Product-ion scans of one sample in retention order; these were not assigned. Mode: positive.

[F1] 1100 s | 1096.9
584.0 191
585.3 154
613.6 426
759.1 55
884.1 59
948.2 333
987.1 203
1009.2 633
1011.4 233
1038.7 999
1060.3 276
1078.8 639
1084.2 298

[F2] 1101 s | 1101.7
376.4 42
399.3 28
420.2 22
465.4 53
490.1 61
558.4 40
561.7 95
562.3 999
634.2 21
793.8 54
1028.7 145
1029.4 495
1082.6 20

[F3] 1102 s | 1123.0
346.5 23
396.2 60
398.2 73
510.4 61
511.9 202
513.5 22
562.1 60
564.5 48
582.1 251
583.0 292
584.2 999
585.3 153
1048.6 32
1051.4 22

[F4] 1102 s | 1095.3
569.4 363
570.8 73
585.0 302
606.2 137
650.3 251
857.0 321
900.2 157
945.3 61
977.3 999
1009.3 881
1010.3 508
1022.4 52
1023.5 44
1025.9 61

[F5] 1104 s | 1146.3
512.1 37
584.2 144
585.2 28
959.2 38
963.1 29
1001.3 80
1002.4 49
1072.7 94
1073.3 999
1074.4 522

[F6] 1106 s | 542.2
302.1 405
303.1 365
304.2 78
335.9 24
337.0 39
386.1 27
451.1 22
469.2 30
523.2 999
524.2 318

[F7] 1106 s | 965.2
386.1 292
545.4 43
564.4 209
580.0 126
584.1 685
629.1 145
648.5 145
662.3 160
777.9 161
779.5 390
796.7 183
811.5 158
850.9 115
892.0 999
892.7 339
893.4 773
901.4 157
919.5 172
947.2 115

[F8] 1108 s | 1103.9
376.4 23
378.2 22
396.3 28
490.7 58
491.9 59
492.5 32
509.3 38
561.6 48
562.2 556
563.3 567
564.1 999
634.5 70
1030.2 45
1085.6 24

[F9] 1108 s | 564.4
308.2 47
309.2 57
324.1 37
377.3 21
380.2 196
381.2 270
382.3 43
418.2 27
490.5 238
491.3 999
492.3 222

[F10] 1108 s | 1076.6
399.3 32
512.2 25
513.5 57
584.1 33
585.2 140
586.4 76
587.5 23
607.1 41
668.3 21
821.3 21
889.2 113
891.1 37
893.4 59
960.0 100
961.2 298
962.1 139
1002.7 201
1003.4 999
1004.4 308

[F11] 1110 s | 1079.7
608.7 115
686.9 83
724.7 240
822.9 405
891.2 294
892.6 46
896.4 436
964.3 347
965.3 254
966.5 335
992.3 93
1004.4 209
1005.5 406
1006.3 824
1062.0 999

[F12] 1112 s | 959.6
398.1 74
420.6 43
512.2 141
534.7 52
583.5 296
584.2 999
606.1 272
748.3 46
795.3 54
847.3 63
887.1 475

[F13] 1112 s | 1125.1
398.2 79
399.2 22
512.2 149
513.3 62
584.2 999
585.2 439

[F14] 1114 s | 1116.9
406.3 21
505.9 26
576.2 32
578.3 999
584.7 23
585.4 29
650.0 151
732.5 20
911.0 22
958.9 25
973.5 20
1044.2 92
1045.1 359

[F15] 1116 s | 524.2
182.2 24
197.9 27
222.7 29
223.3 64
274.2 103
290.0 26
291.5 77
292.2 195
300.1 999
302.1 135
317.8 23
319.4 70
320.1 200
415.8 25
433.2 67
434.0 156
451.3 45
452.3 103
506.1 345

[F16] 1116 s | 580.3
281.1 59
322.2 42
324.0 40
378.5 71
379.1 230
380.1 334
381.1 188
408.3 52
424.0 94
425.0 134
463.2 120
464.2 999
472.1 41
478.3 350
490.2 121
506.6 185
507.3 395
508.3 139
544.2 55
545.1 94
561.3 120
562.2 768

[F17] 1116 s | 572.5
207.3 36
215.2 51
271.0 42
290.1 24
302.3 65
360.6 24
392.3 22
410.0 57
428.2 437
480.5 29
499.3 23
500.1 59
501.5 54
505.7 44
516.0 29
526.1 38
529.6 80
536.1 48
540.1 76
551.5 33
553.6 113
554.3 999

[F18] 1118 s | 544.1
181.8 68
224.3 47
265.0 60
283.8 44
290.1 36
302.1 296
303.2 258
304.2 301
305.1 47
340.2 43
370.8 39
386.1 79
387.0 104
415.3 38
456.3 44
467.2 99
471.6 133
472.3 999
502.2 44
507.0 58
525.2 976
526.0 310

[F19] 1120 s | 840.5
594.4 30
694.4 999
695.6 147
740.4 321
741.6 48
750.3 22

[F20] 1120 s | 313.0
91.1 95
149.1 420
164.6 28
204.2 333
204.9 999
237.6 89
238.4 100
239.1 25
254.4 24
277.6 46
284.0 22
295.3 47
313.4 194

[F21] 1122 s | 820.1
655.2 135
672.6 427
673.2 999
729.3 28

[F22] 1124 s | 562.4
308.1 73
324.2 78
358.1 21
376.2 34
380.2 311
381.2 36
472.0 37
489.6 81
490.3 999
491.4 136
544.4 30

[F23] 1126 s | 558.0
197.9 36
302.2 119
312.0 53
313.0 36
325.1 42
326.1 90
354.0 72
384.0 34
396.3 46
412.1 110
424.1 33
442.3 64
467.1 45
468.0 35
485.2 42
486.2 43
506.0 41
521.6 73
522.3 103
524.2 999
539.5 68
540.2 502

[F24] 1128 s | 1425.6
586.0 25
648.5 139
762.3 527
763.4 63
862.4 999
863.4 120
1252.8 28
1253.5 83
1324.4 158
1325.5 718
1352.7 216
1353.6 408

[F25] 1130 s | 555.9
170.1 163
197.2 86
197.9 686
248.5 61
302.3 71
311.5 769
312.2 479
324.1 639
351.9 498
365.9 59
383.8 999
401.8 177
409.4 117
411.3 124
418.8 53
419.6 49
465.5 177
466.2 789
483.7 82
484.4 152
525.5 240
538.0 160

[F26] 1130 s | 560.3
324.1 71
374.3 29
380.2 152
470.2 28
488.2 999
489.2 39
525.1 52
526.2 49
541.2 50
542.2 194

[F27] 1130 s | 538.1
300.1 31
302.1 999
306.0 213
334.0 157
447.5 43
448.2 161
494.5 28
519.4 32
520.2 59

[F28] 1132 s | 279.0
117.7 22
149.0 355
200.6 23
204.0 303
204.8 999
260.9 30
262.0 33
279.0 85

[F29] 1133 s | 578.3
241.2 51
302.2 26
322.2 27
324.1 33
338.2 185
378.1 24
380.2 40
392.3 28
393.5 27
394.2 32
407.1 36
448.4 26
449.1 141
450.2 37
462.1 103
488.2 21
504.2 22
506.2 999
507.3 190
518.3 25
559.6 38
560.4 123

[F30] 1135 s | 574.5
302.1 334
338.1 190
353.0 78
367.6 157
379.7 93
385.9 999
401.0 82
405.0 152
409.4 100
412.0 93
425.0 195
455.5 95
487.3 110
500.1 113
501.0 224
502.3 758
505.5 89
510.2 142
531.2 234
535.2 78
555.9 885
556.9 78

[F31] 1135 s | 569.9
188.2 108
215.1 95
222.4 86
287.3 80
300.1 435
302.2 999
367.8 131
398.1 133
425.8 71
427.0 312
452.4 81
498.2 757
512.7 83
520.6 93
524.0 148
534.0 141
536.4 170
542.4 174
551.4 267
552.1 109
560.4 255
569.8 75

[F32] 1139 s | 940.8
442.2 44
572.3 88
597.6 145
600.2 999
606.4 173
637.7 208
684.6 134
750.1 81
755.2 76
757.1 275
821.3 369
822.8 50
826.1 358
856.6 163
868.3 145
869.3 297
871.5 76
893.9 136
921.3 236
922.3 676
923.1 153

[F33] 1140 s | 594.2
295.2 28
324.3 24
325.4 20
335.9 20
338.3 65
393.0 267
394.2 34
450.3 20
462.4 22
480.3 25
492.3 999
520.5 32
521.2 89
522.2 96
547.3 172
548.2 46
559.1 555
560.1 26
561.3 500
562.4 83
575.7 39
576.3 337

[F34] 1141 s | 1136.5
576.1 64
578.0 999
579.2 268
581.7 207
582.3 46
610.2 51
695.7 48
718.9 48
723.9 34
862.8 64
935.7 48
950.8 108
992.4 45
996.5 34
1007.9 96
1037.4 74
1063.2 314
1063.9 136
1064.5 649
1097.9 340
1102.4 90
1117.2 185

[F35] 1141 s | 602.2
303.1 184
344.2 109
360.1 46
362.1 93
398.3 78
414.7 51
416.2 182
417.1 90
434.0 186
442.0 38
444.1 51
456.2 39
473.0 151
486.1 375
512.1 203
528.3 37
529.6 194
530.3 999
542.2 47
564.2 41
584.1 139
585.0 119

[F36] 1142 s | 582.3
281.1 138
322.1 333
323.2 294
338.1 526
339.1 527
394.3 412
395.2 537
396.1 288
407.2 183
408.1 181
435.3 162
451.0 234
452.0 436
464.2 274
465.2 837
506.1 165
509.3 176
546.2 191
547.2 882
548.3 174
563.2 999
564.2 486

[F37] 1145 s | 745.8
395.2 183
414.3 232
455.8 71
458.3 342
503.0 77
540.9 154
595.7 198
599.1 82
601.2 398
602.4 350
631.3 374
659.1 139
660.4 999
661.1 753
672.9 102
681.8 91
690.2 107
701.6 122
708.8 559
709.6 231
718.6 289
728.5 139

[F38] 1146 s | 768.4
522.3 26
540.2 26
622.4 24
636.4 291
637.4 95
654.4 999
655.4 241
750.2 20

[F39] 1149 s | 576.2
176.2 89
181.9 58
241.1 293
295.0 45
295.6 44
302.1 242
338.1 999
339.2 109
376.3 50
386.1 158
392.3 69
393.6 75
394.3 218
429.2 81
503.1 36
504.3 144
539.4 37
540.4 163
541.2 457
542.2 155
557.2 236
558.2 341

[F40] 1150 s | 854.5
594.4 49
690.4 30
708.4 999
709.5 136
740.4 460
741.6 74
764.2 155

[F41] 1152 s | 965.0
436.2 225
464.3 188
492.9 261
548.3 558
562.5 579
563.4 135
578.7 239
580.4 219
586.2 282
606.4 191
663.5 267
664.3 171
695.4 127
872.2 999
879.8 111
892.1 697
893.4 492
918.5 322
919.3 370
921.3 426
928.2 183
937.1 341

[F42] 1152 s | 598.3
324.2 101
340.5 49
341.3 120
344.1 71
358.1 50
380.1 250
394.2 55
396.0 206
408.2 80
416.1 67
472.0 167
481.2 999
482.3 236
490.2 57
526.3 624
527.3 104
540.1 64
544.3 174
562.2 406
563.4 48
579.4 311
580.3 364

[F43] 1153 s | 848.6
409.0 104
430.1 152
493.2 310
505.3 144
544.1 332
545.9 431
546.5 369
547.4 93
562.4 442
576.9 116
592.1 387
672.5 364
680.5 149
683.4 114
733.5 999
734.2 849
764.2 191
776.0 164
777.0 348
790.5 745
795.2 393
812.2 889

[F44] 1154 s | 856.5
595.4 34
708.7 291
709.5 999
710.5 230
740.6 107
741.5 449
742.4 105

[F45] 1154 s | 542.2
300.1 193
301.1 142
302.1 534
303.1 515
304.2 68
319.1 62
319.9 51
335.9 35
341.3 43
394.3 48
395.2 75
409.1 68
412.2 170
413.2 412
414.2 39
434.3 35
469.3 114
505.0 36
507.2 68
522.6 146
523.3 999
524.3 336

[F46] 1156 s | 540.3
193.3 30
290.2 25
300.2 97
302.2 608
336.1 33
394.2 63
412.2 496
450.2 28
468.3 59
494.2 37
506.2 61
522.2 999

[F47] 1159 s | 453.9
180.0 162
205.1 98
207.5 130
208.5 88
230.1 117
231.4 171
267.9 162
291.7 136
293.9 105
319.8 292
320.9 999
322.5 155
339.1 274
340.3 788
357.1 135
382.1 93
408.2 98
409.6 112
415.4 163
434.9 592
435.7 210
436.4 458

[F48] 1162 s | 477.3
194.1 165
252.2 24
308.1 829
309.2 130
344.2 402
345.3 70
362.1 538
363.3 116
458.3 999
459.4 296

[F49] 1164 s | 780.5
308.2 21
380.3 131
616.4 49
634.4 999
690.4 24
708.3 157
762.4 214

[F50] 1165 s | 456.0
174.2 31
274.4 34
282.0 230
308.2 66
309.6 67
317.5 46
341.2 39
355.9 41
383.9 50
411.4 154
412.0 45
427.3 134
436.2 21
437.3 999
438.3 276

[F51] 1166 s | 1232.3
551.7 28
582.3 150
650.0 91
697.3 54
778.8 204
780.9 155
888.3 541
974.0 230
1003.5 203
1038.0 87
1055.3 283
1095.6 215
1096.2 333
1117.2 999

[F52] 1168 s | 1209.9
636.8 139
686.6 213
701.0 207
732.8 207
754.9 156
755.5 148
756.4 71
803.5 220
898.0 81
921.6 125
935.6 126
967.4 232
974.3 190
994.8 135
1062.8 219
1079.7 340
1094.4 211
1108.4 148
1125.5 999
1136.1 217
1137.4 179
1173.7 62

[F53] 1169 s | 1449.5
745.3 27
859.2 186
860.4 47
973.3 999
974.3 270
1334.3 154
1335.3 47

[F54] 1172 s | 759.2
284.7 77
296.8 36
298.2 81
359.0 32
389.9 43
412.4 81
428.9 60
504.8 50
519.5 37
535.1 110
546.2 36
593.7 570
594.3 999
595.3 364
612.5 150
613.5 57
673.1 43
711.8 49
723.4 42
738.8 38
739.7 128
740.4 463

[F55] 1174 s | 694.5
308.2 50
408.2 192
409.4 21
480.5 33
594.4 999
595.4 221
676.5 89

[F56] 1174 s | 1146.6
360.2 238
508.4 215
512.3 269
528.4 222
583.8 999
584.7 331
604.2 211
858.6 534
906.5 331
907.9 343
910.4 412
984.7 408
1023.2 354
1031.8 776
1060.3 860
1061.2 456
1074.3 192
1110.0 837
1116.4 296
1118.8 855
1127.3 338
1146.5 242

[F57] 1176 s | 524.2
167.1 23
182.2 29
198.1 31
223.3 39
274.2 106
291.4 108
292.1 615
300.1 934
302.2 339
312.0 46
319.2 129
319.9 999
416.1 24
433.4 94
434.0 771
452.3 430
506.0 394

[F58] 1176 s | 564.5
306.0 63
322.1 254
323.3 26
324.2 117
366.2 25
378.2 154
396.2 999
397.2 70
474.3 53
491.5 161
492.3 479
493.3 75
528.3 28
546.3 728
547.4 120

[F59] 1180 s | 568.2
346.1 149
382.2 37
495.6 110
496.2 999

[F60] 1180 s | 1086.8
408.7 473
411.8 125
561.9 503
562.5 897
563.5 95
565.2 109
584.5 111
633.9 619
707.3 200
740.6 389
766.3 231
809.9 76
917.4 353
941.3 370
942.1 767
949.4 321
972.2 103
973.2 374
1013.0 407
1014.0 999
1014.7 230
1065.1 203

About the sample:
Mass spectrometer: LTQ Advantage Max spectrometer
Run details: run type: standard; method: LTQ Advantage Max
Title: Cyanobacteria, secondary metabolites
Accession: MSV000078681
